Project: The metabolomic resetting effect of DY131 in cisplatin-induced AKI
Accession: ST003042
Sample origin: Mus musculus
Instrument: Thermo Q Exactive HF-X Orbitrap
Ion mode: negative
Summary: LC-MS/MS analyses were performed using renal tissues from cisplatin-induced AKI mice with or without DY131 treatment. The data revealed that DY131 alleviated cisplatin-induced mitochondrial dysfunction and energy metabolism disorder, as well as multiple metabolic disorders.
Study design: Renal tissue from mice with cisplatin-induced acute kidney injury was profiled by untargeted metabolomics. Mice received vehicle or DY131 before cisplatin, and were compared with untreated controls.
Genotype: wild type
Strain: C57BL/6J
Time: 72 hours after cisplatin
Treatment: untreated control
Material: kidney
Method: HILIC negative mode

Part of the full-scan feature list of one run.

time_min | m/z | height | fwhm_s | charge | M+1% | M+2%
2.89 | 984.590 | 3.6e5 | 4 | - | - | -
2.89 | 1002.637 | 3.3e5 | 6 | 1 | 56 | -
2.90 | 328.078 | 2.0e6 | 7 | 1 | 14 | -
2.90 | 361.124 | 3.7e5 | 7 | - | - | -
2.90 | 108.044 | 2.7e5 | 7 | - | - | -
2.92 | 243.061 | 1.4e8 | 6 | 1 | 9 | 1
2.92 | 110.024 | 1.1e7 | 6 | - | - | -
2.92 | 111.019 | 8.0e6 | 8 | 1 | 4 | -
2.92 | 200.056 | 4.6e6 | 6 | - | - | -
2.92 | 140.034 | 2.6e6 | 6 | - | - | -
2.92 | 82.029 | 9.1e5 | 6 | - | - | -
2.92 | 976.622 | 9.1e5 | 5 | 1 | 56 | 26
2.92 | 714.506 | 6.9e5 | 4 | 1 | 42 | -
2.92 | 242.020 | 5.8e5 | 5 | - | - | -
2.92 | 153.029 | 5.3e5 | 6 | - | - | -
2.92 | 331.077 | 5.2e5 | 6 | - | - | -
2.92 | 958.577 | 4.7e5 | 4 | 1 | 60 | -
2.92 | 182.045 | 3.2e5 | 6 | - | - | -
2.93 | 487.130 | 1.6e7 | 4 | 1 | 19 | 4
2.93 | 303.083 | 1.0e7 | 7 | 1 | 13 | -
2.93 | 306.057 | 3.5e6 | 6 | - | - | -
2.93 | 152.034 | 3.5e6 | 4 | - | - | -
2.93 | 122.023 | 1.4e6 | 6 | - | - | -
2.93 | 124.039 | 4.9e5 | 6 | - | - | -
2.93 | 94.029 | 4.0e5 | 6 | - | - | -
2.93 | 211.108 | 3.6e5 | 12 | - | - | -
2.93 | 378.117 | 3.2e5 | 6 | - | - | -
2.95 | 255.098 | 4.7e5 | 4 | - | - | -
2.95 | 325.065 | 4.5e5 | 5 | - | - | -
2.95 | 509.113 | 4.2e5 | 4 | - | - | -
2.96 | 217.002 | 1.5e6 | 8 | - | - | -
2.96 | 178.017 | 2.7e5 | 15 | - | - | -
2.98 | 279.039 | 2.6e7 | 6 | 1 | 10 | 31
2.98 | 723.478 | 6.9e5 | 6 | 2 | 65 | -
2.98 | 149.995 | 4.0e5 | 16 | - | - | -
3.01 | 768.530 | 4.2e5 | 7 | 1 | 44 | 41
3.02 | 483.272 | 5.4e5 | 4 | - | - | -
3.02 | 162.022 | 5.3e5 | 12 | - | - | -
3.04 | 337.122 | 4.3e5 | 6 | - | - | -
3.04 | 228.993 | 3.5e5 | 4 | - | - | -
